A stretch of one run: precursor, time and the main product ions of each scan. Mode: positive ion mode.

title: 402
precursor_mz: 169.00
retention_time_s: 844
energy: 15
mz: [152.0824,145.0856,140.8539,134.9370,131.9746,128.1208,128.0723,110.0748,102.0213,97.1170,95.0248,94.0209,89.1064,87.8666,81.0597,79.0783,77.0935,77.0379,71.0696,70.8775,64.0423,55.0166]
intensity: [53.1,59.0,55.4,62.0,64.9,62.0,85.6,93.8,53.1,51.6,100.0,56.1,53.1,50.2,76.8,50.2,94.1,50.2,56.1,53.1,74.1,50.2]

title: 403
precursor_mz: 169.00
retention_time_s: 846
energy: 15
mz: [150.8549,143.8254,130.9627,128.0805,127.0279,107.8875,105.1128,104.9586,103.1239,101.0874,100.0099,97.0326,92.9867,87.0965,86.1185,83.9992,83.0561,76.9244,71.0906,65.8954,64.0345,64.0298]
intensity: [51.4,51.4,52.7,100.0,88.6,88.6,50.3,59.2,60.3,82.9,51.4,91.4,51.4,54.3,51.2,85.7,68.6,48.6,48.6,54.3,60.2,64.7]

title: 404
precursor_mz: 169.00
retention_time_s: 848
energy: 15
mz: [137.1769,130.0161,128.0759,127.1143,123.0713,122.0537,113.0653,112.0902,112.0463,99.1218,99.0533,94.0509,93.1038,87.8879,85.0752,74.0744,70.9113,70.0685,70.0233,68.0909,65.0875,54.9865]
intensity: [42.7,42.0,66.7,41.8,69.0,42.8,71.4,52.4,41.8,42.9,100.0,42.8,42.5,41.6,47.1,40.5,42.1,73.8,42.8,52.4,40.5,40.5]

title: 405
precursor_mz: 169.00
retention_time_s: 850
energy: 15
mz: [139.8872,128.1176,126.0067,125.8310,122.0737,116.0393,112.0038,105.0679,101.0962,100.0889,98.0734,95.9346,93.1068,80.9417,80.0340,78.0849,76.0421,73.8923,68.9323,66.0517,58.0414,50.9101]
intensity: [58.1,67.7,58.1,61.3,80.7,83.9,64.5,58.1,57.3,70.9,77.4,67.7,90.7,77.4,57.4,64.5,70.9,61.3,96.8,96.8,100.0,61.3]

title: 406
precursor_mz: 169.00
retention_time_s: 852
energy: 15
mz: [157.8097,147.9676,146.0692,139.1292,132.9380,128.0712,126.0398,120.9037,111.0928,105.0163,101.8933,99.1387,98.8897,97.1106,94.0368,86.0978,82.0050,81.9323,74.9555,72.0578,69.0555,66.9512]
intensity: [83.6,80.8,53.0,53.0,61.3,53.0,54.7,53.0,100.0,53.0,52.8,53.0,83.6,61.1,50.2,72.5,50.2,53.0,83.6,78.0,65.3,50.2]

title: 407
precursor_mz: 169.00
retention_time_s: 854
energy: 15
mz: [159.9520,158.1594,156.8673,138.0148,127.8645,126.1306,113.9552,109.9900,109.8886,102.0897,96.8993,84.0806,79.0035,76.9089,70.9681,69.9301,69.0638,68.1018,66.8809,66.0091,65.9599,62.0453]
intensity: [100.0,60.6,90.9,62.4,51.5,54.5,54.5,54.5,51.5,54.1,57.6,69.7,51.5,57.6,54.8,54.5,69.7,51.5,54.5,69.7,78.5,51.5]

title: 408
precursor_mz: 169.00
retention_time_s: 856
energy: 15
mz: [167.0716,152.1175,135.9640,135.8576,128.1192,127.0790,127.0443,126.0463,125.9836,120.9001,102.8505,84.8678,80.0477,79.0127,76.0245,74.9326,71.9857,70.9864,70.0782,70.0166,67.0262,59.9066]
intensity: [43.3,51.9,68.4,66.1,100.0,41.0,70.7,45.6,54.7,50.1,75.2,45.6,61.5,68.4,59.2,66.1,57.8,43.3,45.6,66.1,43.3,63.8]

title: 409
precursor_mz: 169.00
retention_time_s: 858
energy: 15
mz: [139.1434,136.8941,136.0759,130.9981,126.0006,124.0890,113.8537,112.0857,110.0273,107.0118,98.1189,96.9310,95.9403,94.0888,93.0086,86.0734,77.0455,75.0141,74.0359,72.9527,68.9382,50.0721]
intensity: [85.7,85.7,72.1,85.7,51.4,54.3,54.3,100.0,82.9,54.3,74.3,76.4,50.8,82.9,80.0,54.3,88.6,99.2,85.4,85.7,51.4,54.3]

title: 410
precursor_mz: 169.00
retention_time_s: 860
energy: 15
mz: [165.9916,163.9752,162.8479,148.9175,144.8267,136.1247,126.1045,125.1430,123.0946,112.0856,111.0768,98.0700,87.0805,78.0270,75.0653,71.0850,71.0328,69.9675,66.9151,65.0105,55.0814,50.9961]
intensity: [48.3,50.0,30.0,48.3,29.6,46.7,30.0,31.7,51.7,100.0,41.3,75.0,29.4,28.5,32.9,30.0,29.2,30.0,31.7,48.3,31.7,31.0]

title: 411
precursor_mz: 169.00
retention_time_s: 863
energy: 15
mz: [162.9329,160.9402,144.8587,135.9325,134.0520,125.9982,124.1132,122.9187,121.9026,119.1397,106.0680,98.9845,85.0713,84.9333,81.0567,78.8995,74.0024,71.9508,66.9130,64.0624,54.0648,52.0093]
intensity: [85.1,52.8,88.0,60.2,57.3,58.7,55.8,52.8,65.5,57.2,58.7,85.1,55.8,55.8,85.1,88.0,91.0,68.9,70.4,100.0,93.9,72.9]

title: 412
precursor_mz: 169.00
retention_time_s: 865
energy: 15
mz: [152.0710,150.0186,145.9453,141.0180,138.0153,129.1206,127.1188,121.8356,118.9678,117.9614,112.9814,111.8599,109.9114,94.9717,94.0734,87.0866,71.9251,70.9447,63.9404,63.0704,53.0649,52.9535]
intensity: [65.0,62.1,91.7,56.2,58.4,56.2,56.2,53.2,56.2,73.9,65.0,70.9,56.2,53.2,59.1,100.0,56.2,56.2,53.2,56.2,65.0,53.2]

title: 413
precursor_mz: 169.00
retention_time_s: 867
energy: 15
mz: [165.1566,162.1458,137.1193,134.0212,131.9187,121.9032,120.9755,110.0715,100.8671,98.0280,96.9688,90.1246,88.0880,86.0962,81.0211,79.0483,67.9887,66.9768,63.9585,63.9280,61.9723,61.0310]
intensity: [43.2,44.4,72.7,61.4,72.7,42.7,49.0,65.9,100.0,65.9,63.6,68.2,93.2,50.0,40.9,68.2,43.2,40.9,40.9,43.2,65.9,43.2]

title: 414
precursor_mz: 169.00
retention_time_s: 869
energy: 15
mz: [164.9630,158.9422,137.1635,131.0299,130.1476,129.0185,128.1212,121.8837,119.9811,113.9910,112.1502,110.1275,100.9977,100.9581,93.0455,89.9720,72.0761,72.0198,70.0653,67.0460,57.0001,54.0589]
intensity: [47.8,47.8,33.3,30.8,50.7,32.4,100.0,44.7,63.2,29.3,30.8,35.4,38.5,57.0,47.8,47.8,54.0,29.3,32.4,27.7,49.3,47.8]

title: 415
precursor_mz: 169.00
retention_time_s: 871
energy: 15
mz: [146.9980,137.0413,135.9983,123.1212,118.0369,110.0797,105.9700,103.8995,100.8853,92.9567,91.0705,88.0333,86.1075,82.9565,82.8898,82.8663,77.8877,72.9829,70.0812,69.0323,68.0953,65.0367]
intensity: [78.4,48.7,100.0,75.7,51.4,51.4,51.4,54.1,51.4,54.7,81.1,51.4,81.1,48.7,62.2,50.8,45.9,83.8,54.1,78.4,46.2,47.1]

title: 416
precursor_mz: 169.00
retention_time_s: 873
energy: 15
mz: [160.1482,154.0066,152.1608,150.9553,140.0270,138.9949,137.8715,137.0320,127.1079,119.9588,114.9996,113.1161,112.0659,99.0454,92.9690,89.9447,85.0299,80.9358,69.9480,68.9902,60.0532,52.9704]
intensity: [65.9,61.4,43.2,45.5,65.9,54.5,65.6,43.2,79.5,47.7,70.5,45.5,50.0,49.8,56.1,43.2,100.0,43.2,43.2,47.2,72.1,68.0]

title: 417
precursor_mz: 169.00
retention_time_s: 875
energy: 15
mz: [166.1057,160.9628,153.9826,151.0842,143.0078,139.8461,128.0203,123.9191,118.9676,117.0162,116.8908,106.9352,104.9675,101.9351,77.0226,75.9506,75.0463,71.9336,66.0873,64.9665,63.0962,55.9180]
intensity: [40.0,42.2,86.7,93.3,66.7,100.0,51.1,42.2,66.7,52.9,40.0,42.7,55.6,64.5,42.2,68.9,39.7,40.0,46.7,68.9,46.7,40.0]

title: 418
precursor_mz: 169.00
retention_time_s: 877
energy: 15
mz: [163.8816,163.8761,151.9033,148.8948,137.9108,133.0812,131.0248,129.9638,116.8947,112.0116,101.0756,98.0817,94.8687,79.0570,75.9388,70.8801,70.0090,66.0900,66.0186,64.0611,61.9248,55.9190]
intensity: [58.3,62.6,80.2,60.1,60.2,56.8,60.2,56.8,63.5,59.0,73.5,71.8,56.8,56.8,56.8,63.5,60.7,56.8,100.0,60.2,97.0,56.8]

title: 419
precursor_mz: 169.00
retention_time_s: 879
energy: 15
mz: [158.8455,146.0305,144.8215,139.1696,135.0418,132.9380,120.8987,118.0563,115.9637,101.8562,100.0243,95.1012,93.1272,92.0566,74.0960,71.0365,68.9584,68.0980,68.0408,65.8978,64.9413,57.0382]
intensity: [58.8,82.4,70.6,85.3,55.9,53.1,94.1,60.9,55.9,55.9,76.5,71.3,55.9,85.3,100.0,87.1,88.2,85.3,67.6,58.6,55.9,88.2]

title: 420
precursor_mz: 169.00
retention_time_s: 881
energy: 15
mz: [156.0756,150.0706,149.0788,146.0356,142.8530,131.9763,129.1242,128.9334,126.8660,123.9850,119.1416,118.9648,104.9020,104.0475,103.8528,98.8842,96.9478,92.0817,82.9876,74.9158,73.9766,72.0662]
intensity: [45.2,45.8,47.6,50.0,69.0,71.4,69.0,42.8,76.2,100.0,45.2,73.8,45.2,71.4,73.8,45.2,69.0,52.4,42.8,71.4,42.8,44.2]

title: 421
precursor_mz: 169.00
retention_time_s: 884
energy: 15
mz: [166.0121,163.0726,150.9731,140.9317,139.8727,137.0368,136.9375,135.1171,131.9244,129.0656,125.0333,123.0154,103.9843,100.9096,91.0424,80.0341,76.0193,74.9896,68.9758,68.9523,60.8909,57.0726]
intensity: [44.6,94.9,100.0,48.7,46.1,48.7,43.6,43.6,79.5,59.0,79.5,59.0,76.9,74.4,45.1,43.6,43.6,50.0,43.6,51.0,43.6,43.6]

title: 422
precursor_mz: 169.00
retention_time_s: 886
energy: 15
mz: [161.1040,153.0517,152.9868,146.0393,142.0850,134.0916,122.1391,118.9930,117.1393,106.0124,105.1326,103.0997,94.9356,94.0751,88.9012,77.8708,70.0688,65.9849,64.9854,63.9076,60.9288,57.0501]
intensity: [80.7,100.0,58.1,70.9,67.7,61.3,93.6,61.3,93.6,64.5,93.6,54.8,61.3,58.1,61.3,54.8,61.3,57.6,61.3,100.0,51.6,51.6]

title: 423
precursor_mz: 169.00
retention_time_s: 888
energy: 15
mz: [157.1228,148.8869,147.0027,145.1400,131.9723,129.9534,125.8290,125.1203,122.0699,112.1366,107.8553,98.9276,97.0116,96.9276,88.0008,85.9220,73.9129,71.8947,68.0096,64.0203,56.9838,53.9183]
intensity: [53.1,62.5,65.7,55.1,62.3,53.1,53.1,93.8,53.1,93.8,62.5,100.0,64.9,56.0,55.6,80.0,56.2,93.8,57.6,53.1,50.0,50.0]

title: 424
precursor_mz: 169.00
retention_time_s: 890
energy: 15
mz: [132.0984,124.1236,122.9989,112.9621,110.9359,110.0612,95.1197,94.0990,93.8645,87.9836,75.9141,74.0632,71.9885,71.0547,70.9882,69.8818,67.0580,65.0245,62.0051,59.9995,50.9681,50.9312]
intensity: [54.3,85.7,94.3,56.2,48.6,48.6,48.6,85.7,51.4,48.6,50.4,51.4,54.5,54.3,54.3,60.0,51.4,50.2,48.6,51.4,50.3,100.0]

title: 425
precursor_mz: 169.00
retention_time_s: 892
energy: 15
mz: [157.0729,134.0891,125.0006,123.1217,118.9600,118.9563,104.8745,100.1208,99.9767,99.9715,95.0391,93.8741,83.0076,82.0130,77.9962,77.0203,70.9169,69.9886,69.0353,67.0914,65.9052,55.9246]
intensity: [73.3,63.3,96.7,96.7,63.1,70.2,96.7,59.8,63.3,96.7,56.7,100.0,80.0,59.6,56.7,63.3,63.3,58.9,56.7,60.0,63.3,60.0]

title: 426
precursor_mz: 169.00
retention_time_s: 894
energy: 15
mz: [164.0607,163.0907,159.9770,151.8256,141.9960,141.0305,141.0036,134.0462,121.9583,121.1011,98.9521,97.9589,93.9366,91.0890,79.9266,76.9961,73.9849,67.8820,65.0972,65.0550,63.9766,59.0546]
intensity: [53.1,53.1,53.1,53.1,56.2,87.5,53.1,59.4,53.1,65.6,53.1,53.1,53.1,100.0,53.1,53.1,56.2,50.0,50.0,56.2,53.1,50.0]

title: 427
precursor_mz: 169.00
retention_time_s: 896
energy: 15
mz: [165.1149,157.9599,146.0657,144.1399,136.1223,133.9268,131.9296,121.8333,110.8752,107.9959,104.8463,89.9192,89.1079,85.9323,75.0990,72.9951,70.0494,66.9557,62.9113,62.8978,59.0585,58.9354]
intensity: [55.6,66.0,56.1,99.6,91.2,69.1,56.6,55.8,100.0,56.0,66.0,56.6,56.6,62.2,94.3,56.6,59.7,97.4,55.3,91.2,56.6,53.4]

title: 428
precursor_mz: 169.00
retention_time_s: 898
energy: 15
mz: [163.1869,148.8887,142.0009,130.1059,127.1443,116.9950,103.8877,102.9360,95.9340,91.1008,77.0318,76.8712,76.0341,73.0025,71.8904,71.0860,70.0618,69.9337,68.0928,67.0243,66.9418,63.0878]
intensity: [68.8,56.2,59.4,87.5,79.7,59.4,56.2,59.4,55.4,56.2,60.4,55.0,55.3,55.3,64.9,100.0,54.8,75.0,59.4,59.4,54.6,96.9]

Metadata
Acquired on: Waters SYNAPT G2-S
